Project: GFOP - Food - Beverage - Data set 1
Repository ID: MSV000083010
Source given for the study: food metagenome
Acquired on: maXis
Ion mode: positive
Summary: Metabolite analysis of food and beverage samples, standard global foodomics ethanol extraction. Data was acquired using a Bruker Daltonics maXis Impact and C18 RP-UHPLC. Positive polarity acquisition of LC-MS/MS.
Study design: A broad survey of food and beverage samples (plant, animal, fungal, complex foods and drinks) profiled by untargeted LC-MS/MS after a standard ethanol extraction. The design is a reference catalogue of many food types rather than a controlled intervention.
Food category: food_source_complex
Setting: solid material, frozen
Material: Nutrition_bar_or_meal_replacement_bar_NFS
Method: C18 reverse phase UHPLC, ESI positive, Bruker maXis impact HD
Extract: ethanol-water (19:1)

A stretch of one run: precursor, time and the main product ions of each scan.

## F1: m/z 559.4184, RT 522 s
strong (above 20% of base peak): 559.4182. weak (below 20%): 557.3978.

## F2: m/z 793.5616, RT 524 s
strong (above 20% of base peak): 605.5501, 606.5576, 793.5652. weak (below 20%): 165.1661, 184.0730, 185.0798, 339.2907, 340.2943, 341.3045, 352.2856, 365.1092, 607.5582.

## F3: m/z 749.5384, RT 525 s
strong (above 20% of base peak): 749.5389. weak (below 20%): 184.0750, 265.2543, 267.2691, 347.2565, 577.5140, 578.5104, 605.5504, 606.5515, 607.5563.

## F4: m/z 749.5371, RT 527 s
strong (above 20% of base peak): 605.5509, 606.5532, 749.5368. weak (below 20%): 135.1139, 184.0742, 265.2561, 308.2939, 339.2887, 577.5182, 607.5559.

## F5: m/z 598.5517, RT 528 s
strong (above 20% of base peak): 200.1653, 598.5521. weak (below 20%): 201.1667, 365.1037, 383.3758.

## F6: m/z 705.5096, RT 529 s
strong (above 20% of base peak): 705.5133. weak (below 20%): 184.0750, 703.4725.

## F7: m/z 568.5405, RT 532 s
strong (above 20% of base peak): 170.1544, 282.2790, 310.3115, 568.5414. weak (below 20%): 131.0896, 171.1581, 281.2970, 283.2835, 299.3075, 300.3076, 309.3298, 311.3155, 317.2504, 327.3379, 328.3395, 382.3671, 551.5298, 565.5638, 566.5666.

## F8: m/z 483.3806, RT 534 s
strong (above 20% of base peak): 483.3812. weak (below 20%): 137.0573, 481.3050, 481.3675.

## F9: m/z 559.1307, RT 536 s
strong (above 20% of base peak): 559.1306. weak (below 20%): 73.0474, 223.0641, 224.0653, 225.0626, 226.0490, 226.0678, 227.0407, 266.9993, 281.0562, 283.0502, 286.0127, 287.0085, 299.0633, 300.0605, 301.0605, 302.0588, 355.0732, 356.0699, 357.0730, 358.0684, 359.0565, 373.1055.

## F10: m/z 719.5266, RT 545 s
strong (above 20% of base peak): 719.5271. weak (below 20%): 184.0739, 239.2427, 306.2803, 577.5145, 579.5300.

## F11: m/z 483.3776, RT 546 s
strong (above 20% of base peak): 481.3651, 483.3810. weak (below 20%): 97.1029, 125.0971.

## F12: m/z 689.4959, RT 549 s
strong (above 20% of base peak): 689.4955. weak (below 20%): 353.2305, 409.2603, 575.4985, 686.4681, 687.4785.

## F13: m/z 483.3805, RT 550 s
strong (above 20% of base peak): 483.3827. weak (below 20%): 481.2460, 481.3590.

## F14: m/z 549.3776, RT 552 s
strong (above 20% of base peak): 549.3763. weak (below 20%): 137.0599, 547.3636, 547.4078.

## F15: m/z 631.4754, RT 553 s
strong (above 20% of base peak): 631.4752. weak (below 20%): 630.4434.

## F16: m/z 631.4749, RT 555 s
strong (above 20% of base peak): 631.4766. weak (below 20%): 629.4243.

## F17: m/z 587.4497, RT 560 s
strong (above 20% of base peak): 587.4484. weak (below 20%): 163.0359, 313.2724, 558.0145, 585.4199.

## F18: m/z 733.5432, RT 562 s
strong (above 20% of base peak): 184.0733, 733.5433. weak (below 20%): 125.0007, 185.0771, 304.2637, 306.2736, 337.2757, 339.2966, 573.4899, 731.4985.

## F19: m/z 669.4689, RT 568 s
strong (above 20% of base peak): 669.4689. weak (below 20%): 317.2076, 335.2204, 391.2393, 665.5053, 666.4968, 667.4908.

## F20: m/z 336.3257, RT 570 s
strong (above 20% of base peak): 336.3270. weak (below 20%): 72.0834, 98.0616, 99.0631, 126.0892, 140.1088, 154.1218, 168.1389, 182.1507, 197.1680, 210.1832, 224.2029, 252.2272, 280.2668.

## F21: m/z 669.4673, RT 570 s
strong (above 20% of base peak): 669.4693. weak (below 20%): 125.0963, 171.1028, 189.1084, 227.1282, 317.2112, 335.1771, 335.2179, 335.2578, 336.3364, 373.2346, 375.2465, 391.2450, 392.2466, 397.2223, 415.2329, 481.3505, 483.3739, 598.4178, 653.4570, 654.4651, 666.4829, 667.4505.

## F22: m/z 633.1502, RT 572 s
strong (above 20% of base peak): 633.1475. weak (below 20%): 223.0636, 225.0615, 227.0388, 261.2214, 277.2234, 283.0556, 285.0056, 287.0095, 299.0555, 300.0658, 301.0601, 337.2766, 339.2898, 355.0711, 356.0701, 357.0695, 361.0258, 371.1034, 373.0991.

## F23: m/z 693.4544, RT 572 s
strong (above 20% of base peak): 691.5120, 693.4540. weak (below 20%): 171.1007, 184.0748, 211.0948, 437.2156, 483.3745, 505.3495, 506.3493, 577.5129, 599.4930, 690.5121.

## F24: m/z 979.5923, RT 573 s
strong (above 20% of base peak): 979.5939. weak (below 20%): 261.2231, 306.2793, 308.2957, 353.2680, 354.2671, 537.3104, 575.5103, 577.5192, 699.3544, 700.3575, 817.5348, 818.5425.

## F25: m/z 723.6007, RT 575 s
strong (above 20% of base peak): 723.6003. weak (below 20%): 532.3672, 603.5339, 720.4716, 721.4829.

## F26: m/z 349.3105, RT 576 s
strong (above 20% of base peak): 88.1129, 156.1402, 170.1552, 184.1709, 198.1855, 226.2155, 240.2308, 268.2642.

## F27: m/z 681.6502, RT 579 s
strong (above 20% of base peak): 381.3831, 382.3889, 645.6300, 646.6333. weak (below 20%): 100.1138, 364.3588, 365.3678, 383.3981, 647.6398, 663.6478, 664.6414, 679.4739.

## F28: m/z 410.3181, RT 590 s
strong (above 20% of base peak): 151.0756, 191.1073. weak (below 20%): 81.0706, 95.0872, 107.0854, 109.0998, 119.0861, 121.1037, 133.1038, 135.1171, 147.1154, 149.1339, 150.0667, 152.0799, 163.0728, 165.0914, 176.0830, 177.0921, 184.0772, 189.0939, 190.0953, 192.1111, 205.1223, 206.1317, 217.1225, 218.1273, 229.1215, 410.3168.

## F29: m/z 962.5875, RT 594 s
strong (above 20% of base peak): 962.5871. weak (below 20%): 681.3433, 682.3482, 683.3564, 684.3641, 799.5308.

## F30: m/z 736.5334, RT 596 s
strong (above 20% of base peak): 736.5327. weak (below 20%): 184.0741, 185.0784, 304.2649, 306.2777, 308.2961, 339.2884, 439.3766, 482.3137, 575.4979, 576.5063, 597.4816, 619.4683, 620.4737, 733.4963, 734.5639.

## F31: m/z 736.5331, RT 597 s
strong (above 20% of base peak): 736.5330. weak (below 20%): 184.0741, 306.2768, 482.3078, 575.5006.

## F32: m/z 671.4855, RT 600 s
strong (above 20% of base peak): 671.4840. weak (below 20%): 149.0446, 165.0904, 239.0956, 240.1033, 285.0097, 286.0096, 311.2966, 335.2186, 337.2356, 337.2770, 338.2387, 343.0163, 355.0666, 356.0790, 359.0280, 360.0332, 361.0256, 391.2467, 392.2500, 393.2624, 429.0922, 430.0890, 431.0864, 531.3666, 557.3868, 577.5182, 669.4677.

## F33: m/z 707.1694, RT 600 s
strong (above 20% of base peak): 707.1675. weak (below 20%): 149.0427, 167.0582, 184.0741, 223.0654, 224.0665, 225.0437, 285.0076, 299.0611, 300.0603, 301.0581, 337.2763, 355.0705, 356.0718, 357.0686, 358.0729, 359.0251, 360.0255, 361.0280, 362.0304, 371.1008, 372.1056, 373.0968, 429.0971, 431.0832, 673.4979, 703.5195, 705.5104.

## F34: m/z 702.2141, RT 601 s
strong (above 20% of base peak): 223.0644, 225.0436, 285.0104, 299.0621, 341.0184, 355.0701, 356.0708, 357.0705, 359.0277, 371.1035, 429.0893, 603.5323. weak (below 20%): 149.0455, 167.0558, 184.0758, 224.0652, 266.9985, 281.0528, 286.0131, 297.0829, 300.0598, 301.0601, 360.0306, 361.0269, 372.1069, 373.0922, 430.0873, 431.0898.

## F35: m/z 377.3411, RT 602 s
strong (above 20% of base peak): 111.0436, 377.3422. weak (below 20%): 85.1025.

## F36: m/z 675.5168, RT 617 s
strong (above 20% of base peak): 583.3972, 584.4008, 585.4015, 654.4801, 672.4950, 673.5028, 675.5140. weak (below 20%): 100.1143, 121.1040, 142.1221, 223.1348, 277.2148, 335.2259, 337.2763, 338.2765, 339.2558, 391.2463, 418.2741, 431.2808, 432.2782, 532.3692, 572.3992, 577.5218, 613.4763, 614.4861, 630.5067, 631.4960, 655.4845.

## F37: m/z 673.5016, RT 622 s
strong (above 20% of base peak): 673.5014. weak (below 20%): 163.0386, 261.2198, 313.2783, 335.2199, 336.2240, 337.2359, 337.2808, 339.2940, 391.2485, 393.2631, 531.3652, 532.3726, 543.3687, 573.4249, 573.4902, 574.4901, 575.5062, 577.5219, 578.5275, 583.4048, 652.4630, 653.4681, 670.4756, 671.4850.

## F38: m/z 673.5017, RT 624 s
strong (above 20% of base peak): 671.4852, 673.4993. weak (below 20%): 163.0392, 261.2208, 313.2791, 317.2446, 333.2085, 335.2188, 337.2323, 339.2885, 393.2639, 573.4874, 574.4801, 575.5023, 577.5208, 578.5287.

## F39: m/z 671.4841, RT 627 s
strong (above 20% of base peak): 671.4841. weak (below 20%): 283.2651, 333.2101, 573.4911, 669.4741.

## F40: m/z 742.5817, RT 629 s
strong (above 20% of base peak): 149.0450, 262.2543, 281.0518, 299.0627, 300.0591, 359.0279, 415.0367, 544.5065, 740.5640. weak (below 20%): 147.0656, 167.0547, 221.0854, 225.0429, 239.0968, 263.2568, 280.2678, 285.0063, 301.0582, 306.2802, 341.0186, 344.9799, 355.0718, 360.0328, 361.0243, 429.0862, 545.5178, 562.5173, 598.4958.

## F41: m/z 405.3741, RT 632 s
strong (above 20% of base peak): 405.3725. weak (below 20%): 71.0907, 85.1033, 111.0453, 124.0544, 137.0581.

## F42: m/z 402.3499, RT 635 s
strong (above 20% of base peak): 136.0522, 137.0603, 138.0673, 177.0917, 402.3505. weak (below 20%): 108.0597, 111.1168, 124.0517, 149.0599, 149.0966, 150.0694, 151.0727, 163.0771, 178.0956, 191.1074, 192.1185.

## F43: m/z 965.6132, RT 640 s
strong (above 20% of base peak): 965.6143. weak (below 20%): 337.2719, 338.2818, 631.4905, 683.3588, 685.3763, 686.3723, 795.6334, 801.5462, 802.5368, 803.5607, 963.5826, 963.6789.

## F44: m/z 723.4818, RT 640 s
strong (above 20% of base peak): 163.0388. weak (below 20%): 117.0339, 145.0309, 164.0439, 250.2541, 262.2537, 280.2621, 546.5244, 551.3339, 604.5344, 721.4866, 721.5518.

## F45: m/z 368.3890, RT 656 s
strong (above 20% of base peak): 368.3892. weak (below 20%): 102.0921.

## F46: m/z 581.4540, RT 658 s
strong (above 20% of base peak): 304.2646, 306.2798, 324.2912, 581.4527. weak (below 20%): 132.1026, 282.2824, 296.2625, 301.2200, 307.2843, 310.3152, 313.2738, 558.0159, 578.5233, 578.6560.

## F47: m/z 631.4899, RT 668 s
strong (above 20% of base peak): 631.4907. weak (below 20%): 149.1360, 153.1266, 313.2752, 319.2237, 320.2263, 337.2764, 339.2915, 340.2946, 353.2652, 375.2504, 617.5148, 618.5113, 628.4929, 628.7535, 629.0859, 629.5085, 629.5574.

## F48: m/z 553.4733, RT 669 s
strong (above 20% of base peak): 159.0925, 160.0762, 177.1025, 550.6294, 551.6329. weak (below 20%): 130.0668, 132.0439, 132.0824, 161.0793, 178.1048, 298.3469, 535.4611, 536.4653, 553.4734.

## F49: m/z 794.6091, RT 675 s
strong (above 20% of base peak): 794.6101. weak (below 20%): 184.0728, 791.6030.

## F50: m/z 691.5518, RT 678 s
strong (above 20% of base peak): 688.6394, 691.5470. weak (below 20%): 353.2662, 354.2697, 409.2978, 689.5250, 689.6404.

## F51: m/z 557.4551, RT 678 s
strong (above 20% of base peak): 557.4525. weak (below 20%): 280.2653, 303.2296, 306.2804, 515.4065, 538.4614.
